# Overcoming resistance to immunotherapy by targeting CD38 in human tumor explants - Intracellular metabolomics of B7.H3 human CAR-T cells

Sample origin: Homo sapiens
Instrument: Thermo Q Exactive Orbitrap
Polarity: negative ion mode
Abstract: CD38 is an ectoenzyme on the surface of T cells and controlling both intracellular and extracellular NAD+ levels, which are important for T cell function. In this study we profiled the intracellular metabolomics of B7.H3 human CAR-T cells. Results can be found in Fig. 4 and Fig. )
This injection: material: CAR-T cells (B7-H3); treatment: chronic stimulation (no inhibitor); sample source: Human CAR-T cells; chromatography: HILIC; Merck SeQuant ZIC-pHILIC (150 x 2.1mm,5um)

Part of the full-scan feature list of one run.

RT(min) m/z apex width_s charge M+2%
1.62 846.590 1.1e6 21 1 -
1.62 886.556 1.1e6 10 - -
1.62 748.532 1.1e6 17 1 -
1.62 722.514 8.6e5 17 1 -
1.62 868.573 8.2e5 16 - -
1.62 870.589 7.4e5 15 1 -
1.62 697.293 6.7e5 9 1 -
1.62 746.514 4.7e5 19 - -
1.62 311.295 4.3e5 12 - -
1.62 239.140 4.1e5 44 - -
1.62 134.894 3.9e5 9 - -
1.62 843.562 3.3e5 14 - -
1.62 894.588 3.0e5 17 1 -
1.62 655.422 2.8e5 14 1 -
1.64 273.127 8.1e5 14 - -
1.64 818.557 6.6e5 17 1 -
1.64 792.542 6.3e5 14 1 -
1.64 485.279 6.1e5 14 1 -
1.64 116.928 5.3e5 51 - -
1.64 283.280 4.9e5 10 - -
1.64 766.542 4.8e5 17 1 25
1.64 750.546 4.8e5 16 1 19
1.64 774.545 3.9e5 15 1 -
1.64 398.229 3.5e5 13 - -
1.64 764.528 3.5e5 12 1 -
1.64 826.562 2.8e5 9 1 -
1.64 866.558 2.5e5 15 - -
1.64 442.255 2.1e5 12 - -
1.64 368.219 2.1e5 17 - -
1.64 892.573 2.1e5 15 - -
1.64 776.558 2.1e5 16 - -
1.64 529.304 2.0e5 16 - -
1.64 778.565 2.0e5 15 - -
1.64 473.282 1.9e5 8 - -
1.66 160.051 2.0e6 6 - -
1.66 214.073 2.0e6 6 - -
1.66 119.025 1.9e6 5 - -
1.66 91.030 1.9e6 5 - -
1.66 137.035 1.8e6 6 - -
1.66 111.020 1.8e6 6 - -
1.66 105.046 1.7e6 6 - -
1.66 82.041 1.7e6 5 - -
1.66 123.056 1.7e6 5 - -
1.66 173.046 1.7e6 6 - -
1.66 146.036 1.6e6 6 - -
1.66 123.020 1.4e6 6 - -
1.66 158.047 1.3e6 7 - -
1.66 213.089 1.2e6 9 - -
1.66 151.051 1.2e6 9 - -
1.66 98.024 1.2e6 5 - -
1.66 120.020 1.0e6 5 - -
1.66 81.046 9.5e5 5 - -
1.66 162.031 9.2e5 5 - -
1.66 158.036 8.5e5 7 - -
1.66 99.020 7.4e5 5 - -
1.66 111.056 7.2e5 5 - -
1.66 172.051 7.0e5 14 - -
1.66 93.009 6.0e5 5 - -
1.66 112.040 5.6e5 6 - -
1.66 90.009 5.1e5 7 - -
1.68 842.559 7.1e5 17 - -
1.68 269.248 5.0e5 14 - -
1.68 844.573 4.8e5 17 1 -
1.68 869.577 4.2e5 15 - -
1.68 455.268 4.0e5 12 - -
1.68 764.566 3.7e5 20 - -
1.68 337.205 3.2e5 14 - -
1.68 828.578 2.7e5 18 1 -
1.68 255.214 2.7e5 20 - -
1.68 852.579 2.4e5 14 - -
1.68 393.277 2.2e5 12 - -
1.68 896.603 2.1e5 21 1 -
1.68 451.253 2.0e5 17 - -
1.70 367.216 1.3e6 15 - -
1.70 397.226 1.2e6 16 - -
1.70 441.252 7.3e5 15 - -
1.70 671.143 7.1e5 12 1 -
1.70 821.576 6.4e5 21 - -
1.70 411.242 6.1e5 14 1 -
1.70 435.957 4.7e5 12 - -
1.70 854.595 3.9e5 18 - -
1.70 403.306 3.7e5 14 1 -
1.70 761.548 3.0e5 15 1 -
1.70 848.600 2.9e5 16 1 -
1.70 321.173 2.6e5 13 - -
1.70 724.526 2.2e5 12 - -
1.70 357.301 1.8e5 13 - -
1.72 340.203 6.0e5 15 - -
1.72 313.078 5.8e5 17 1 -
1.72 253.217 4.0e5 15 - -
1.72 339.163 2.9e5 14 - -
1.72 806.594 2.1e5 20 1 -
1.72 303.232 1.9e5 16 - -
1.72 251.201 1.8e5 12 - -
1.74 281.248 1.3e6 17 1 38
1.74 263.132 6.1e5 9 - -
1.74 183.011 4.3e5 12 - -
1.74 447.134 2.1e5 8 - -
1.74 279.232 2.0e5 7 - -
1.74 640.401 1.9e5 7 - -
1.76 166.054 2.0e6 79 - -
1.76 413.196 1.9e6 16 1 -
1.76 283.137 1.4e6 12 1 -
1.76 279.123 1.3e6 17 1 -
1.76 309.153 1.3e6 12 1 19
1.76 325.147 5.2e5 10 - -
1.76 323.169 5.2e5 16 1 28
1.76 471.118 4.8e5 16 1 -
1.76 378.122 3.4e5 12 - -
1.76 241.217 3.4e5 18 - -
1.76 269.121 3.3e5 9 - -
1.76 133.066 2.9e5 18 - -
1.76 311.132 2.9e5 13 - -
1.76 369.980 2.7e5 7 - -
1.76 672.405 2.4e5 9 - -
1.76 269.131 2.3e5 9 - -
1.78 295.137 1.3e6 10 1 32
1.78 763.564 7.2e5 21 - -
1.78 249.153 5.4e5 9 - -
1.78 280.951 4.7e5 7 - -
1.78 485.133 3.9e5 17 - -
1.78 255.221 3.7e5 15 - -
1.78 281.134 3.2e5 12 - -
1.78 686.423 2.5e5 13 - -
1.78 297.046 2.0e5 22 - -
1.79 227.201 1.2e6 17 1 -
1.79 269.211 1.1e6 16 1 -
1.79 327.163 5.8e5 13 1 -
1.79 375.248 4.7e5 14 - -
1.79 385.178 4.4e5 15 1 -
1.79 341.179 3.6e5 15 - -
1.79 281.142 3.0e5 8 - -
1.79 299.258 2.4e5 17 - -
1.79 205.159 2.2e5 23 - -
1.79 224.027 2.0e5 12 - -
1.79 307.137 1.9e5 12 - -
1.79 311.222 1.9e5 13 - -
1.79 355.167 1.8e5 15 - -
1.81 223.028 1.2e6 13 - -
1.81 248.079 6.0e5 14 2 -
1.81 257.175 5.8e5 10 - -
1.81 225.071 4.7e5 8 - -
1.81 240.058 3.5e5 9 - -
1.81 281.121 2.9e5 9 - -
1.81 269.085 2.8e5 9 - -
1.81 267.105 2.5e5 8 - -
1.81 283.101 2.3e5 10 - -
1.81 293.121 2.2e5 8 - -
1.83 271.227 4.5e5 15 - -
1.83 313.148 3.7e5 12 1 -
1.83 255.069 3.5e5 8 - -
1.83 277.144 2.6e5 30 - -
1.83 269.139 1.9e5 20 - -
1.85 216.124 1.2e6 13 1 -
1.85 199.170 7.4e5 12 1 -
1.87 100.985 1.0e6 64 - -
1.87 215.038 1.9e5 8 - -
1.89 185.154 5.8e5 10 - -
1.89 241.054 5.2e5 8 1 -
1.89 222.040 3.6e5 12 - -
1.91 109.040 2.0e6 5 - -
1.91 148.051 1.9e6 5 - -
1.91 163.062 1.8e6 5 - -
1.91 232.924 1.8e6 5 - -
1.91 131.036 1.8e6 5 - -
1.91 121.052 1.7e6 5 - -
1.91 122.036 1.6e6 5 - -
1.91 134.036 1.6e6 5 - -
1.91 133.052 1.6e6 5 - -
1.91 171.067 1.4e6 5 - -
1.91 118.041 1.4e6 5 - -
1.91 157.052 1.3e6 5 - -
1.91 136.051 1.2e6 5 - -
1.91 154.947 1.2e6 5 - -
1.91 175.062 1.2e6 5 - -
1.91 120.056 1.2e6 5 - -
1.91 130.041 1.0e6 8 - -
1.91 159.067 1.0e6 7 - -
1.91 147.067 8.9e5 6 - -
1.91 189.078 8.3e5 8 - -
1.91 119.025 8.0e5 5 - -
1.91 150.067 7.9e5 6 - -
1.91 162.067 7.6e5 7 - -
1.91 124.051 7.6e5 5 - -
1.91 186.078 7.4e5 8 - -
1.91 187.062 7.4e5 7 - -
1.91 121.040 6.6e5 8 - -
1.91 173.046 6.4e5 6 - -
1.91 149.047 6.3e5 8 - -
1.91 160.051 6.3e5 7 - -
1.91 172.063 6.3e5 7 - -
1.91 105.046 6.2e5 5 - -
1.91 198.078 6.2e5 6 - -
1.91 214.073 6.0e5 8 - -
1.91 146.036 5.6e5 6 - -
1.91 137.035 5.3e5 5 - -
1.91 166.062 5.0e5 7 - -
1.91 158.047 4.8e5 5 - -
1.91 164.046 4.8e5 7 - -
1.91 111.020 4.8e5 5 - -
1.91 173.082 4.7e5 5 - -
1.91 125.035 4.4e5 7 - -
1.91 150.031 4.2e5 6 - -
1.91 108.020 4.2e5 6 - -
1.91 120.020 4.2e5 5 - -
1.91 123.020 4.0e5 6 - -
1.91 110.036 3.8e5 5 - -
1.91 185.082 3.8e5 5 - -
1.91 176.046 3.7e5 10 - -
1.91 194.939 3.6e5 7 - -
1.91 135.056 3.5e5 6 - -
1.91 162.031 3.5e5 8 - -
1.91 159.031 3.1e5 5 - -
1.91 199.062 2.8e5 7 - -
1.91 185.046 2.7e5 7 - -
1.91 135.020 2.7e5 7 - -
1.91 182.047 2.4e5 9 - -
1.91 253.144 2.1e5 14 - -
1.91 213.077 2.0e5 10 - -
1.93 367.064 3.9e5 8 - -
1.93 281.059 2.4e5 17 - -
1.95 329.125 4.5e5 13 - -
1.95 299.114 4.3e5 13 - -
1.95 209.094 4.1e5 8 - -
1.95 498.289 3.8e5 14 1 -
1.95 385.115 1.9e5 10 - -
1.97 149.009 7.7e5 7 - -
1.97 166.040 6.8e5 7 - -
1.97 201.022 3.7e5 8 - -
1.97 645.268 2.1e5 8 - -
1.97 401.110 1.9e5 12 - -
1.97 201.067 1.8e5 9 - -
1.99 227.038 8.5e5 8 - -
1.99 96.977 7.4e5 64 - -
1.99 155.107 2.5e5 21 - -
1.99 223.181 1.9e5 10 - -
2.01 507.056 1.3e6 12 1 -
2.01 355.073 1.1e6 8 1 -
2.01 171.059 4.9e5 8 - -
2.01 201.113 4.4e5 9 - -
2.01 74.007 4.0e5 7 - -
2.01 158.061 3.6e5 8 - -
2.01 177.092 3.3e5 8 - -
2.01 395.066 2.5e5 9 - -
2.01 689.175 2.3e5 6 - -
2.01 396.087 2.2e5 10 - -
2.01 433.046 2.0e5 6 - -
2.01 221.081 2.0e5 15 - -
2.03 243.088 1.5e6 10 1 -
2.03 417.073 1.2e6 8 1 -
2.03 117.034 9.3e5 8 - -
2.03 230.996 4.2e5 8 - -
2.03 193.048 3.3e5 8 - -
2.03 248.989 2.7e5 8 - -
2.03 403.019 2.2e5 9 - -
2.03 199.134 2.2e5 12 - -
2.04 305.096 2.7e5 8 - -
2.04 192.066 2.5e5 9 - -
2.04 114.038 2.3e5 7 - -
2.06 249.087 6.7e5 8 1 -
2.06 102.056 2.8e5 17 - -
2.06 175.087 2.7e5 9 - -
2.08 307.112 2.0e6 9 1 5
2.08 341.281 1.6e6 13 1 -
2.08 229.134 1.9e5 10 - -
2.10 242.176 1.8e6 8 1 -
2.10 317.041 5.2e5 8 1 -
2.10 141.092 4.3e5 10 - -
2.10 265.082 3.6e5 12 - -
2.10 185.118 2.1e5 19 - -
2.10 351.033 1.9e5 7 - -
2.12 219.077 9.9e5 10 1 -
2.12 189.067 6.4e5 8 - -
2.12 225.007 2.4e5 8 - -
2.12 209.009 2.1e5 10 - -
2.14 213.022 1.0e6 6 1 -
2.14 448.306 3.1e5 13 - -
2.14 290.078 2.0e5 9 - -
2.14 107.050 1.9e5 15 - -
2.16 149.072 1.7e6 7 1 -
2.16 170.028 3.7e5 9 - -
2.16 285.062 1.9e5 6 - -
2.18 301.120 1.3e6 7 1 -
2.18 171.102 8.3e5 12 - -
2.18 245.104 7.1e5 9 - -
2.18 301.130 5.6e5 7 - -
2.18 221.154 4.8e5 8 - -
2.18 215.110 4.1e5 6 - -
2.18 403.126 4.0e5 9 - -
2.18 207.077 3.6e5 13 - -
2.18 111.045 3.3e5 8 - -
2.18 228.160 3.1e5 5 - -
2.18 285.126 3.0e5 6 - -
2.18 331.141 2.5e5 19 - -
2.18 431.228 2.5e5 8 - -
2.18 327.035 2.3e5 7 - -
2.18 453.105 2.0e5 5 - -
2.18 132.033 1.9e5 6 - -
2.20 477.118 1.5e6 7 - -
2.20 185.027 1.1e6 12 1 -
2.20 421.092 8.5e5 5 - -
2.20 321.072 7.7e5 7 - -
2.20 350.118 7.1e5 5 - -
2.20 255.088 6.5e5 6 - -
2.20 157.087 5.3e5 6 - -
2.20 246.088 5.2e5 7 - -
2.20 154.022 5.0e5 12 - -
2.20 267.062 4.8e5 8 - -
2.20 204.077 4.7e5 7 - -
2.20 175.024 4.6e5 8 - -
2.20 164.059 4.4e5 6 - -
2.20 277.082 4.4e5 9 - -
2.20 127.076 4.4e5 6 - -
2.20 258.088 4.2e5 6 - -
2.20 320.088 3.6e5 6 - -
2.20 309.101 3.6e5 6 - -
2.20 261.099 3.4e5 6 - -
2.20 183.102 3.4e5 6 - -
2.20 263.067 3.3e5 10 - -
2.20 322.056 3.2e5 12 - -
2.20 257.056 2.9e5 8 - -
2.20 137.072 2.9e5 7 - -
2.20 163.076 2.7e5 8 - -
2.20 159.102 2.6e5 7 - -
2.20 217.061 2.6e5 10 - -
2.20 187.097 2.4e5 12 - -
2.20 258.119 2.1e5 5 - -
2.20 197.056 2.0e5 14 - -
2.22 131.036 2.0e6 5 - -
2.22 175.062 1.8e6 5 - -
2.22 133.052 1.8e6 5 - -
2.22 157.052 1.8e6 5 - -
2.22 159.067 1.8e6 5 - -
2.22 118.041 1.7e6 5 - -
2.22 134.036 1.5e6 5 - -
2.22 122.036 1.4e6 5 - -
2.22 136.051 1.3e6 5 - -
2.22 147.067 1.3e6 5 - -
2.22 186.078 1.2e6 6 - -
2.22 202.073 1.1e6 5 - -
2.22 130.041 1.1e6 5 - -
2.22 173.083 1.1e6 5 - -
2.22 200.094 1.1e6 5 - -
2.22 198.078 1.1e6 3 - -
2.22 120.056 1.1e6 5 - -
2.22 189.078 1.0e6 5 - -
2.22 162.067 9.6e5 5 - -
2.22 172.063 9.2e5 5 - -
2.22 150.067 8.1e5 5 - -
2.22 179.057 8.1e5 5 - -
2.22 177.078 8.0e5 5 - -
2.22 161.047 7.2e5 5 - -
2.22 187.062 7.1e5 5 - -
2.22 184.062 6.9e5 5 - -
2.22 237.088 6.8e5 23 - -
2.22 201.078 6.7e5 5 - -
2.22 149.047 6.6e5 6 - -
2.22 108.020 6.5e5 5 - -
2.22 225.089 6.5e5 6 - -
2.22 185.082 6.4e5 5 - -
2.22 105.045 6.3e5 17 - -
2.22 526.164 6.2e5 7 1 -
2.22 228.089 5.9e5 5 - -
2.22 214.073 5.9e5 5 - -
2.22 124.051 5.6e5 5 - -
2.22 173.047 5.3e5 6 - -
2.22 119.025 5.3e5 5 - -
2.22 241.084 5.2e5 5 - -
2.22 274.083 5.1e5 7 - -
2.22 166.062 5.1e5 6 - -
2.22 91.030 5.0e5 7 - -
2.22 158.047 4.8e5 5 - -
2.22 160.051 4.7e5 5 - -
2.22 493.112 4.7e5 10 - -
2.22 174.067 4.7e5 7 - -
2.22 190.073 4.5e5 7 - -
2.22 138.067 4.4e5 7 - -
2.22 210.078 4.4e5 6 - -
2.22 82.041 4.3e5 6 - -
2.22 235.036 4.3e5 14 - -
2.22 178.062 4.2e5 5 - -
2.22 191.094 4.2e5 7 - -
2.22 176.083 4.2e5 5 - -
2.22 191.057 4.1e5 3 - -
2.22 146.036 4.1e5 5 - -
2.22 223.073 4.0e5 7 - -
2.22 164.083 4.0e5 7 - -
2.22 196.062 4.0e5 7 - -
2.22 164.046 3.8e5 5 - -
2.22 183.067 3.8e5 5 - -
2.22 191.046 3.8e5 15 - -
2.22 200.057 3.7e5 6 - -
2.22 242.104 3.7e5 7 - -
2.22 95.025 3.5e5 24 - -
2.22 150.031 3.5e5 8 - -
2.22 211.073 3.5e5 6 - -
2.22 176.046 3.5e5 6 - -
2.22 214.108 3.4e5 5 - -
2.22 110.036 3.4e5 6 - -
2.22 152.047 3.3e5 9 - -
